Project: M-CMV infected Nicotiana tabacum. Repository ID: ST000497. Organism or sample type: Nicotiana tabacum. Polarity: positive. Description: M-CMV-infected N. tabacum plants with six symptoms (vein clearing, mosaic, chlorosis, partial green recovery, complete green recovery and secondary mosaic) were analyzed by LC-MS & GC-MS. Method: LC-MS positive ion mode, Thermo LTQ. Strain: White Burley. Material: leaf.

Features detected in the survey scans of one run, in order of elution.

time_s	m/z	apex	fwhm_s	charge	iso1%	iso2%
163	327.3	1.1e4	7	-	-	-
163	465.2	1.1e4	3	-	-	-
163	349.3	1.1e4	8	-	-	-
164	414.2	2.1e4	3	1	45	-
164	85.0	2.1e4	5	-	-	-
164	403.3	1.5e4	2	-	-	-
164	129.1	1.4e4	6	-	-	-
164	80.2	1.1e4	6	-	-	-
164	265.2	4.7e4	2	-	-	-
164	287.1	3.2e4	7	-	-	-
164	358.3	2.2e4	2	-	-	-
164	210.1	2.1e4	5	-	-	-
164	321.2	2.0e4	6	-	-	-
164	378.3	1.8e4	2	-	-	-
164	419.3	1.6e4	2	-	-	-
164	518.9	1.6e4	6	1	47	-
164	99.0	1.3e4	74	-	-	-
165	377.4	3.0e4	2	-	-	-
165	440.1	2.7e4	3	-	-	-
165	301.3	2.2e4	6	-	-	-
165	320.9	2.1e4	3	-	-	-
165	352.2	1.3e4	4	-	-	-
165	92.1	1.3e4	5	-	-	-
165	357.3	1.2e4	3	-	-	-
165	721.5	1.2e4	2	-	-	-
165	139.1	1.1e4	6	-	-	-
165	676.1	1.1e4	3	1	34	-
165	452.1	1.1e4	3	-	-	-
165	190.2	2.0e4	6	-	-	-
165	468.4	1.6e4	3	-	-	-
165	427.5	1.6e4	5	1	46	-
165	372.3	1.1e4	4	-	-	-
166	445.4	5.8e4	2	-	-	-
166	441.3	2.5e4	2	1	36	-
166	490.4	2.0e4	3	1	30	-
166	488.3	1.9e4	3	-	-	-
166	589.9	1.9e4	3	-	-	-
166	489.4	1.4e4	2	-	-	-
166	469.3	1.3e4	3	1	50	-
166	387.9	1.3e4	4	-	-	-
166	640.5	1.2e4	4	-	-	-
166	498.2	1.2e4	4	-	-	-
166	508.1	6.5e4	2	1	25	-
166	402.9	4.7e4	2	1	38	-
166	851.9	4.3e4	2	-	-	-
166	231.8	4.2e4	3	-	-	-
166	446.4	3.8e4	2	-	-	-
166	275.0	3.7e4	2	-	-	-
166	853.7	3.1e4	2	-	-	-
166	274.2	3.0e4	3	-	-	-
166	651.1	2.9e4	3	-	-	-
166	480.0	2.9e4	2	-	-	-
166	510.2	2.8e4	2	-	-	-
166	656.1	2.7e4	2	-	-	-
166	154.1	2.5e4	2	-	-	-
166	654.1	2.4e4	1	1	67	-
166	486.1	2.2e4	2	1	48	-
166	260.1	1.8e4	3	-	-	-
166	481.2	1.8e4	3	-	-	-
166	485.2	1.3e4	1	-	-	-
166	398.2	4.5e4	3	-	-	-
166	479.3	3.7e4	3	-	-	-
166	480.5	3.1e4	3	-	-	-
166	477.1	2.6e4	3	-	-	-
166	231.1	2.5e4	3	-	-	-
166	384.2	2.5e4	3	-	-	-
166	160.2	1.8e4	27	-	-	-
166	351.0	1.6e4	2	-	-	-
166	425.4	1.4e4	2	-	-	-
166	651.3	1.4e4	3	-	-	-
166	636.1	1.3e4	2	-	-	-
166	564.5	1.3e4	2	-	-	-
166	475.5	1.2e4	2	-	-	-
166	589.4	1.2e4	3	1	49	-
166	499.0	1.1e4	3	-	-	-
166	339.4	1.1e4	4	-	-	-
167	326.3	2.0e4	4	-	-	-
167	596.3	1.6e4	2	-	-	-
167	233.0	1.6e4	3	-	-	-
167	361.3	1.1e4	3	-	-	-
167	583.3	1.1e4	4	-	-	-
167	519.3	1.1e4	3	-	-	-
167	362.3	3.6e4	2	-	-	-
167	410.3	1.7e4	3	-	-	-
167	484.1	1.4e4	4	-	-	-
167	578.4	1.3e4	3	-	-	-
167	519.5	1.3e4	3	-	-	-
168	364.2	1.9e4	2	-	-	-
168	429.3	1.5e4	3	-	-	-
168	463.9	1.2e4	4	-	-	-
168	430.4	6.1e4	2	1	41	25
168	287.2	5.3e4	2	-	-	-
168	282.1	4.3e4	2	-	-	-
168	283.2	2.0e4	2	-	-	-
168	309.3	1.6e4	2	-	-	-
168	281.2	1.6e4	5	-	-	-
168	379.4	1.1e4	9	-	-	-
169	374.2	2.9e4	2	-	-	-
169	353.2	1.3e4	5	-	-	-
169	496.5	1.1e4	2	-	-	-
169	245.3	2.1e4	3	-	-	-
169	358.4	2.0e4	2	-	-	-
169	235.2	2.0e4	3	-	-	-
169	487.3	1.6e4	2	-	-	-
169	148.1	1.5e4	12	-	-	-
169	411.4	3.8e4	2	1	26	-
169	437.4	2.6e4	3	-	-	-
169	114.1	1.6e4	26	-	-	-
169	175.1	1.5e4	2	-	-	-
169	328.3	1.5e4	3	-	-	-
169	424.2	1.1e4	3	-	-	-
170	375.2	5.0e4	2	1	26	20
170	266.1	4.1e4	3	-	-	-
170	335.3	1.5e4	3	-	-	-
170	438.3	1.2e4	3	-	-	-
170	340.3	4.7e4	2	1	35	-
170	317.2	3.7e4	2	-	-	-
170	318.2	1.8e4	3	-	-	-
170	403.3	1.5e4	2	-	-	-
171	339.4	2.8e4	2	-	-	-
171	311.5	2.3e4	3	-	-	-
171	398.2	1.9e4	2	-	-	-
171	302.2	1.7e4	4	-	-	-
171	334.3	1.1e4	4	-	-	-
171	257.2	5.9e4	2	-	-	-
171	303.4	2.3e4	4	-	-	-
171	298.1	1.5e4	3	-	-	-
171	473.4	1.2e4	2	-	-	-
172	425.4	5.5e4	2	1	21	-
172	484.4	1.4e4	3	-	-	-
172	188.2	5.5e4	2	-	-	-
172	239.2	1.8e4	3	-	-	-
172	471.3	1.3e4	3	1	23	-
172	287.2	4.6e4	2	-	-	-
172	416.3	4.5e4	2	1	24	-
172	392.2	2.1e4	18	-	-	-
172	245.2	1.9e4	2	-	-	-
172	165.1	1.6e4	12	-	-	-
172	356.1	1.6e4	2	-	-	-
172	284.3	1.5e4	3	-	-	-
172	337.2	1.3e4	3	-	-	-
172	292.3	1.1e4	5	-	-	-
173	563.0	2.2e4	2	1	33	-
173	315.3	1.1e4	3	-	-	-
173	183.1	2.7e4	8	-	-	-
173	600.5	2.2e4	2	-	-	-
173	373.3	1.2e4	3	-	-	-
173	521.7	1.1e4	4	-	-	-
174	178.1	4.5e4	2	-	-	-
174	209.2	3.5e4	3	-	-	-
174	286.3	1.8e4	5	-	-	-
174	238.2	1.8e4	3	-	-	-
174	243.2	1.3e4	3	-	-	-
174	179.2	1.1e4	9	-	-	-
174	227.2	2.4e4	2	-	-	-
174	326.2	2.2e4	2	-	-	-
174	84.0	2.2e4	18	-	-	-
174	331.3	1.7e4	2	-	-	-
174	269.2	1.4e4	3	-	-	-
175	317.3	5.3e4	2	-	-	-
175	705.5	4.4e4	2	1	40	-
175	506.2	3.0e4	5	-	-	-
175	332.3	3.0e4	2	-	-	-
175	402.2	1.4e4	2	-	-	-
175	380.2	1.1e4	3	-	-	-
175	276.2	1.6e4	3	-	-	-
175	240.2	1.1e4	11	-	-	-
175	270.2	3.4e4	5	-	-	-
175	423.3	2.5e4	3	1	39	-
175	440.3	2.2e4	2	-	-	-
175	272.2	1.8e4	8	-	-	-
175	295.3	1.8e4	9	-	-	-
175	574.1	1.4e4	3	1	49	-
175	579.3	1.4e4	5	-	-	-
176	445.2	3.2e4	3	-	-	-
177	360.2	2.5e4	2	-	-	-
177	404.2	2.1e4	3	-	-	-
177	758.6	1.6e4	2	1	44	-
177	359.3	1.6e4	5	-	-	-
177	536.1	1.3e4	22	-	-	-
178	213.2	2.9e4	2	-	-	-
178	212.1	1.5e4	11	-	-	-
178	157.1	1.5e4	47	-	-	-
178	251.2	1.1e4	3	-	-	-
178	364.3	1.1e4	2	-	-	-
178	399.3	5.2e4	2	1	32	-
178	124.0	4.8e4	26	-	-	-
178	214.2	4.7e4	2	-	-	-
178	216.2	1.8e4	21	-	-	-
178	482.3	1.3e4	4	-	-	-
178	523.8	4.6e4	3	-	-	-
178	522.0	4.2e4	3	-	-	-
178	521.1	2.5e4	3	-	-	-
178	283.3	2.3e4	2	-	-	-
178	376.6	2.3e4	5	-	-	-
178	462.3	2.3e4	3	-	-	-
178	317.2	2.2e4	2	-	-	-
178	275.4	2.2e4	3	-	-	-
178	277.3	2.0e4	3	-	-	-
178	588.1	1.7e4	2	-	-	-
